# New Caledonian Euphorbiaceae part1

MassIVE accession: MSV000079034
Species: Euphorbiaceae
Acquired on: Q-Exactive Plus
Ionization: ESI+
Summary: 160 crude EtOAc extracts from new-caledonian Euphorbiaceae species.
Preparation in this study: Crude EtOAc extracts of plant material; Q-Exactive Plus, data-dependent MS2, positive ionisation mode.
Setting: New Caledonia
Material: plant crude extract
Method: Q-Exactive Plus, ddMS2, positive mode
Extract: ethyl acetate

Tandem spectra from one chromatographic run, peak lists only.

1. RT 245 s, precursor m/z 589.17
#mass/charge|Height
305.0786|0.88
306.0820|1.00
307.0842|0.20

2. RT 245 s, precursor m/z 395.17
#mass/charge|Height
98.0968|1.00
182.1541|0.19
311.1173|0.62
312.1211|0.05
395.1738|0.04

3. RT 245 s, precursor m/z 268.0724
#mass/charge|Height
107.0494|0.05
225.0557|0.07
238.0622|0.17
239.0703|1.00
240.0748|0.17
250.0863|0.07
268.0729|0.67

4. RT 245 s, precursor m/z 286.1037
#mass/charge|Height
241.0766|0.11
269.0750|0.10
270.0789|1.00
271.0815|0.14
286.1051|0.75

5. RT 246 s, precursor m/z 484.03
#mass/charge|Height
64.0215|0.20
135.0441|0.12
266.9595|0.09
382.9855|0.98
383.9890|0.18
400.9985|0.11
410.9804|1.00
411.9829|0.17
415.0122|0.05
428.9917|0.08

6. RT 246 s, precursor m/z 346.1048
#mass/charge|Height
114.0919|0.17
226.2166|0.08
261.2761|0.05
295.0621|0.05
305.0789|0.27
306.0822|0.05
312.8759|0.06
313.0710|1.00
314.0745|0.57

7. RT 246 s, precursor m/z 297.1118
#mass/charge|Height
282.0886|1.00
283.0920|0.10
297.1120|0.80

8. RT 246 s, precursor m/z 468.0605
#mass/charge|Height
67.0550|0.04
238.9868|0.15
241.0019|0.08
250.9855|0.19
266.9810|0.36
268.9968|1.00
270.0008|0.06
284.9919|0.15
287.0082|0.19
367.0125|0.15
385.0236|0.18
395.0073|0.32
399.0382|0.05
413.0182|0.86
414.0209|0.11
431.0289|0.14

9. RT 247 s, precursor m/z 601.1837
#mass/charge|Height
304.0703|0.11
305.0782|1.00
306.0809|0.09
319.0939|0.70
320.0971|0.08

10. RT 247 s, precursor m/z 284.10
#mass/charge|Height
239.0698|0.08
268.0728|0.53
269.0763|0.19
284.0997|1.00

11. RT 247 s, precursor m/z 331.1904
#mass/charge|Height
65.9104|0.08
95.0859|0.04
147.0805|0.07
199.1116|0.38
201.0909|0.12
211.1113|0.10
213.1272|0.04
225.1274|0.09
227.1066|1.00
228.1110|0.11
229.1215|0.08
267.1743|0.21
285.8527|0.13
295.1687|0.09
313.1795|0.28

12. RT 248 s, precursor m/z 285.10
#mass/charge|Height
240.0730|0.10
268.0710|0.08
269.0762|0.86
270.0786|0.20
285.1021|1.00

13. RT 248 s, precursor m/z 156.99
#mass/charge|Height
72.9376|0.04
74.9380|0.29
78.9975|0.07
92.9485|0.10
97.0079|0.20
106.9922|0.44
115.9642|1.00
125.0025|0.67
126.9555|0.04
133.9746|0.21

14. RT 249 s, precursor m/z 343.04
#mass/charge|Height
240.2317|0.30
285.0393|0.16
299.0180|0.04
312.0261|0.05
312.9981|0.07
313.0331|0.53
314.0369|0.07
327.0130|0.07
328.0208|0.90
329.0235|0.08
343.0443|1.00

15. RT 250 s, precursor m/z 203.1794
#mass/charge|Height
67.0547|0.04
69.0704|0.07
81.0703|0.18
84.9600|0.09
93.0700|0.09
95.0858|0.51
105.0701|0.16
107.0857|0.31
109.1013|0.34
119.0855|0.16
121.1012|0.19
123.1166|0.07
133.1011|0.19
135.1165|0.04
147.1165|0.40
161.1321|0.15
175.1478|0.08
203.1792|1.00

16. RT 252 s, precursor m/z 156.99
#mass/charge|Height
72.9376|0.04
74.9380|0.29
78.9975|0.07
92.9483|0.11
97.0078|0.19
106.9921|0.46
115.9641|1.00
125.0024|0.68
126.9554|0.05
133.9744|0.23

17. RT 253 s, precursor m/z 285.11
#mass/charge|Height
116.9717|0.18
233.8986|0.16
238.8786|0.08
240.0737|0.07
268.0707|0.08
269.0761|1.00
270.0789|0.23

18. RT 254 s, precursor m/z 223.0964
#mass/charge|Height
62.0190|0.43
81.0702|0.04
90.9482|0.05
93.0701|0.04
102.9479|0.04
132.9583|0.06
137.9639|0.16
149.0231|1.00
150.0265|0.04
153.9588|0.06
155.9744|0.96
156.9826|0.24
159.9455|0.12
165.0539|0.05
177.0547|0.06
177.9563|0.68
200.9717|0.17

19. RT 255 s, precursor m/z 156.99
#mass/charge|Height
74.9380|0.29
78.9974|0.07
92.9483|0.11
97.0078|0.20
106.9921|0.44
110.0713|0.04
115.9641|1.00
125.0024|0.69
126.9554|0.06
133.9744|0.22

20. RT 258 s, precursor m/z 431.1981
#mass/charge|Height
195.0915|0.10
220.0866|1.00
221.0900|0.09
237.1129|0.22
313.1443|0.53
314.1467|0.07
431.1974|0.94

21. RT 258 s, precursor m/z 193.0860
#mass/charge|Height
91.0545|0.02
105.0699|0.07
107.0855|0.04
107.9599|0.09
115.0540|0.04
133.0648|0.02
133.1009|0.05
135.0436|0.05
135.1172|0.07
137.0594|0.13
147.0800|0.10
160.0511|0.09
165.0907|0.25
175.0750|0.49
175.1479|0.04
176.0789|0.02
178.0620|0.14
193.0856|1.00

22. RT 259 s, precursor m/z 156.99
#mass/charge|Height
74.9380|0.30
78.9975|0.08
92.9484|0.10
97.0079|0.18
106.9921|0.40
113.9638|0.04
115.9642|1.00
125.0025|0.59
126.9555|0.04
133.9745|0.25

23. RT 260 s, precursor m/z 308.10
#mass/charge|Height
50.2977|0.12
52.7214|0.13
54.7953|0.13
60.4331|0.13
65.8063|0.27
65.8092|0.18
78.7987|0.15
103.6816|0.13
116.3399|0.13
135.1643|0.15
308.0984|1.00

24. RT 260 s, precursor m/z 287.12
#mass/charge|Height
131.0492|0.10
132.0525|0.11
181.0495|0.80
182.0529|1.00
183.0545|0.20
287.1180|0.09

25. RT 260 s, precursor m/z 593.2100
#mass/charge|Height
307.0940|0.96
308.0974|1.00
309.1002|0.22

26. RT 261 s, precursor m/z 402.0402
#mass/charge|Height
180.0417|0.91
193.0490|0.18
198.0526|0.28
207.0655|0.54
208.0883|0.93
224.0831|0.53
238.0987|0.35
252.9795|0.21
262.0135|0.18
281.0257|0.24
282.0334|0.60
283.0963|0.67
296.0129|0.48
329.0977|0.23
343.0266|1.00
344.0316|0.18
361.0379|0.55
373.0863|0.42

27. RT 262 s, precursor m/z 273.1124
#mass/charge|Height
88.0761|0.08
106.0868|0.09
167.0851|0.07
181.0648|0.41
195.0805|0.27
209.0598|0.89
210.0646|0.16
211.0758|0.09
213.0910|0.96
214.0948|0.10
223.0755|0.10
226.0617|0.18
241.0858|1.00
242.0905|0.14
256.2628|0.11
257.0813|0.07
258.0878|0.34
273.1110|0.12

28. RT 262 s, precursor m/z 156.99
#mass/charge|Height
74.9381|0.30
78.9975|0.06
92.9485|0.10
97.0079|0.16
106.9922|0.39
115.9642|1.00
125.0026|0.57
126.9554|0.04
133.9746|0.23

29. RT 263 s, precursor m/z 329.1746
#mass/charge|Height
95.0859|1.00
97.0650|0.36
199.0755|0.28
199.1112|0.43
213.0913|0.48
213.1266|0.30
227.1060|0.53
241.0852|0.33
241.1214|0.54
243.1017|0.95
245.1167|0.53
250.1339|0.34
265.1582|0.98
278.1301|0.32
283.1686|0.91
293.1537|0.60
311.1636|0.70
329.1733|0.32

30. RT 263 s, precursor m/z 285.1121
#mass/charge|Height
131.0492|0.11
181.0494|1.00
182.0530|0.06
285.1121|0.21

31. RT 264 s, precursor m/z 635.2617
#mass/charge|Height
64.0165|0.24
307.0935|0.28
351.1561|1.00
352.1604|0.12

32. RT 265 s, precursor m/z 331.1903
#mass/charge|Height
147.0804|0.22
161.0960|0.19
199.1113|0.87
201.0909|0.19
211.1111|0.36
213.0907|0.19
215.1061|0.17
225.1272|0.29
227.1063|0.69
235.1118|0.16
239.1062|0.25
239.1427|0.24
253.1220|0.39
253.1578|0.16
267.1738|0.61
277.1581|0.23
295.1686|0.68
313.1792|1.00

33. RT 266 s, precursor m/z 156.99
#mass/charge|Height
74.9380|0.30
78.9975|0.06
92.9484|0.11
97.0079|0.16
106.9921|0.38
115.9641|1.00
125.0025|0.58
126.9554|0.05
133.9745|0.23

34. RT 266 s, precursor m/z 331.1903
#mass/charge|Height
161.0959|0.25
199.1115|1.00
200.1148|0.25
201.0907|0.23
211.1115|0.48
213.0909|0.24
225.1270|0.32
227.1063|0.70
239.1060|0.26
239.1425|0.25
253.1217|0.39
267.1738|0.64
268.1773|0.26
277.1582|0.23
295.1689|0.59
296.1720|0.30
313.1794|0.80
314.1827|0.38

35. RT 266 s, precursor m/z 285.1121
#mass/charge|Height
131.0490|0.10
181.0492|1.00
182.0527|0.06
285.1116|0.24

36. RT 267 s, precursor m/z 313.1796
#mass/charge|Height
95.0858|0.18
147.0802|0.19
161.0958|0.21
199.1114|1.00
201.0906|0.24
211.1112|0.50
213.0911|0.25
213.1262|0.17
215.1064|0.19
225.1269|0.34
227.1066|0.33
239.1064|0.21
239.1427|0.19
253.1217|0.34
267.1738|0.64
277.1583|0.21
295.1686|0.64
313.1793|0.66

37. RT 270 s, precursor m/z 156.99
#mass/charge|Height
74.9380|0.30
78.9974|0.05
92.9483|0.10
97.0078|0.15
106.9920|0.34
115.9640|1.00
125.0024|0.52
133.9744|0.23

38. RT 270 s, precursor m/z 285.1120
#mass/charge|Height
131.0488|0.10
181.0491|1.00
182.0528|0.05
285.1115|0.23

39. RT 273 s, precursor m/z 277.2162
#mass/charge|Height
67.0548|0.41
69.0704|0.20
71.0497|0.21
79.0546|0.48
81.0703|0.65
83.0860|0.17
93.0702|1.00
95.0858|0.62
105.0700|0.19
107.0856|0.79
109.1012|0.32
119.0856|0.28
121.1011|0.94
133.1011|0.25
135.1166|0.77
147.1169|0.18
149.1323|0.50
277.2157|0.32

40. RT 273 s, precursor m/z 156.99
#mass/charge|Height
74.9380|0.30
78.9974|0.06
92.9484|0.11
97.0078|0.14
106.9921|0.33
115.9641|1.00
125.0025|0.49
133.9745|0.23

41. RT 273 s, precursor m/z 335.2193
#mass/charge|Height
53.9721|0.04
265.1637|0.18
282.6990|0.04
320.3844|0.05
335.2187|1.00

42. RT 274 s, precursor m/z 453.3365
#mass/charge|Height
81.0703|0.33
95.0858|0.58
105.0702|0.30
107.0857|0.52
109.1013|0.39
119.0855|0.67
121.1011|0.53
133.1010|0.46
145.1010|0.46
159.1165|0.52
173.1320|0.33
175.1478|0.32
187.1477|0.50
189.1634|0.85
201.1634|1.00
213.1634|0.37
215.1790|0.38
219.1738|0.32

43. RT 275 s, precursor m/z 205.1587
#mass/charge|Height
81.0704|0.57
83.0497|0.29
95.0858|0.36
105.0700|0.46
107.0858|0.25
113.9638|0.53
119.0858|0.22
121.1014|0.19
123.1168|1.00
131.0854|0.34
133.1011|0.27
145.1009|0.74
147.1164|0.20
159.1165|0.17
173.1326|0.31
175.1480|0.87
187.1480|0.53
205.1582|0.57

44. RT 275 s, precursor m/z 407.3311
#mass/charge|Height
81.0703|0.25
93.0703|0.25
95.0859|0.50
107.0856|0.54
109.1013|0.42
119.0857|0.38
121.1012|0.46
133.1012|0.32
135.1167|0.25
145.1009|0.39
159.1166|0.25
163.1477|0.25
173.1324|0.35
175.1478|0.25
187.1479|1.00
201.1638|0.28
213.1636|0.44
215.1790|0.36

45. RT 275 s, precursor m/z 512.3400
#mass/charge|Height
66.0561|0.02
247.9116|0.02
467.3499|0.36
468.3515|0.19
512.3424|1.00

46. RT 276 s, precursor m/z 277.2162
#mass/charge|Height
55.0549|0.25
67.0550|0.36
69.0705|0.35
79.0546|0.57
81.0704|0.58
83.0860|0.22
93.0702|1.00
95.0858|0.53
105.0702|0.23
107.0858|0.69
109.1014|0.33
119.0855|0.25
121.1011|0.85
133.1011|0.32
135.1166|0.78
147.1167|0.23
149.1320|0.48
277.2144|0.21

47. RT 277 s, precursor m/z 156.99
#mass/charge|Height
74.9380|0.29
78.9974|0.06
92.9483|0.10
97.0078|0.15
106.9921|0.36
115.9641|1.00
125.0024|0.56
133.9744|0.23

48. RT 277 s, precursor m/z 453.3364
#mass/charge|Height
81.0704|0.40
95.0858|0.99
105.0700|0.48
107.0856|0.80
109.1013|0.48
119.0855|1.00
121.1013|0.78
133.1010|0.62
145.1009|0.62
159.1167|0.70
161.1323|0.57
175.1480|0.49
187.1481|0.69
189.1635|0.85
201.1634|1.00
213.1638|0.40
215.1791|0.60
219.1738|0.39

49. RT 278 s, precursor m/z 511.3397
#mass/charge|Height
59.0496|0.03
86.0968|0.07
213.1610|0.04
285.3058|0.03
331.9220|0.04
434.8746|0.04
467.3464|0.08
511.3387|1.00

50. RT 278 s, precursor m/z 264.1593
#mass/charge|Height
57.0705|0.16
64.8913|0.06
93.0336|0.05
95.0494|0.22
111.0441|0.10
123.0440|0.97
124.0475|0.05
149.0229|0.21
166.0496|1.00
167.0525|0.05
264.1590|0.15

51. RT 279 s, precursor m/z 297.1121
#mass/charge|Height
267.0647|0.03
282.0880|0.40
283.0917|0.05
297.1115|1.00

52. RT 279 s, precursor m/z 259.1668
#mass/charge|Height
68.9359|0.02
107.0857|0.03
197.8906|0.03
207.8749|0.24
211.7845|0.03
225.8859|0.29
226.8871|0.02
235.8695|0.03
259.1666|1.00

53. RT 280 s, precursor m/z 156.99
#mass/charge|Height
74.9380|0.29
78.9974|0.05
92.9484|0.11
97.0079|0.13
106.9921|0.29
115.9641|1.00
125.0025|0.44
133.9745|0.24

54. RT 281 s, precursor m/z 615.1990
#mass/charge|Height
319.0939|1.00
320.0972|0.11

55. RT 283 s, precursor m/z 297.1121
#mass/charge|Height
193.0492|0.02
267.0646|0.02
282.0880|0.42
283.0905|0.03
297.1115|1.00

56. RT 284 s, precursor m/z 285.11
#mass/charge|Height
116.9719|0.08
131.0489|0.08
181.0491|1.00
225.0907|0.07
233.8991|0.19
238.8782|0.08
239.0698|0.09
253.0853|0.08
271.0940|0.14
285.1121|0.24

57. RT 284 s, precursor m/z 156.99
#mass/charge|Height
74.9380|0.29
78.9974|0.05
92.9484|0.10
97.0078|0.14
106.9921|0.32
115.9641|1.00
125.0025|0.49
133.9745|0.23

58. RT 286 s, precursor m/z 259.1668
#mass/charge|Height
84.0838|0.02
95.0854|0.02
131.8466|0.02
201.1622|0.02
207.8755|0.15
225.8863|0.15
259.1663|1.00

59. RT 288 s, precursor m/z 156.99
#mass/charge|Height
74.9380|0.30
78.9974|0.05
92.9484|0.10
97.0079|0.14
106.9921|0.30
115.9641|1.00
125.0025|0.47
133.9745|0.22

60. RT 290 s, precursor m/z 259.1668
#mass/charge|Height
71.0438|0.01
108.8729|0.01
121.1008|0.01
145.1007|0.01
159.1176|0.01
197.8902|0.02
201.1639|0.02
207.8753|0.08
215.2723|0.01
225.8858|0.12
259.1666|1.00

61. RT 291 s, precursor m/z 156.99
#mass/charge|Height
74.9380|0.29
78.9975|0.04
92.9484|0.10
97.0079|0.13
106.9921|0.26
115.9641|1.00
125.0025|0.39
133.9745|0.24

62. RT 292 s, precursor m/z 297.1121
#mass/charge|Height
253.0853|0.04
264.0776|0.08
281.0805|0.07
282.0882|0.70
283.0917|0.08
297.1117|1.00

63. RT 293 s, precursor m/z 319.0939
#mass/charge|Height
60.0451|0.13
89.0599|0.05
158.8522|0.03
217.7823|0.03
300.3468|0.03
304.0705|0.67
305.0730|0.05
319.0942|1.00

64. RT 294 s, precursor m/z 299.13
#mass/charge|Height
131.0491|0.06
195.0651|0.56
254.0887|0.08
265.0812|0.13
282.0852|0.16
283.0917|1.00
284.0942|0.22

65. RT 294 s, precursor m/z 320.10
#mass/charge|Height
224.9846|0.11
304.0705|1.00
305.0743|0.36
320.0972|0.42

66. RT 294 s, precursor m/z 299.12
#mass/charge|Height
131.0491|0.05
195.0651|0.57
254.0887|0.08
265.0811|0.12
282.0853|0.17
283.0917|1.00
284.0941|0.24
299.1194|0.39

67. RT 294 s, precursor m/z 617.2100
#mass/charge|Height
304.0700|0.11
305.0736|0.08
319.0937|1.00
320.0970|0.82
321.1002|0.17

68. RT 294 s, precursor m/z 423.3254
#mass/charge|Height
85.0652|1.00
95.0857|0.66
107.0856|0.62
109.1013|0.67
119.0855|0.52
121.1012|0.70
133.1011|0.74
135.1168|0.51
147.1167|0.62
159.1168|0.61
161.1319|0.53
163.1477|0.39
173.1327|0.60
175.1481|0.55
177.1641|0.41
203.1428|0.59
405.3153|0.57
423.3238|0.53

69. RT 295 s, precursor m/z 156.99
#mass/charge|Height
74.9380|0.30
92.9484|0.10
97.0079|0.11
106.9922|0.26
115.9642|1.00
125.0025|0.39
133.9745|0.23

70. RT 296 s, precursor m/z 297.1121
#mass/charge|Height
253.0844|0.03
264.0777|0.07
281.0802|0.06
282.0883|0.69
283.0919|0.07
297.1118|1.00

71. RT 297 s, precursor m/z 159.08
#mass/charge|Height
55.9351|0.71
72.0449|0.40
72.9377|0.11
76.9334|0.30
88.9688|0.13
90.9480|0.16
94.9438|0.11
97.0079|0.22
106.9921|0.40
107.9506|0.14
114.9716|0.13
117.9596|1.00
125.0026|0.58
128.9507|0.82
135.9453|0.44
135.9699|0.24
146.9611|0.33
153.9557|0.22

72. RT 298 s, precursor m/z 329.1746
#mass/charge|Height
187.1115|0.35
199.1114|0.59
213.1272|0.22
215.1064|0.70
223.1112|0.18
225.1271|0.54
227.1064|1.00
236.1195|0.18
239.1427|0.51
241.1583|0.44
251.1427|0.72
253.1217|0.25
265.1583|0.26
267.1374|0.23
269.1530|0.82
283.1689|0.44
293.1533|0.36
311.1638|0.81

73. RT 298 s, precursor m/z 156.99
#mass/charge|Height
74.9380|0.31
78.9974|0.04
92.9484|0.10
97.0079|0.11
106.9921|0.25
115.9641|1.00
125.0025|0.37
133.9745|0.23

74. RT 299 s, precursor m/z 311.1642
#mass/charge|Height
97.0652|0.17
187.1116|0.31
199.1114|0.60
215.1064|0.48
223.1113|0.15
225.1271|0.46
227.1063|1.00
236.1192|0.19
239.1427|0.53
241.1585|0.36
251.1427|0.28
253.1221|0.35
265.1583|0.24
267.1374|0.31
269.1530|0.21
283.1684|0.23
293.1532|0.31
311.1637|0.39
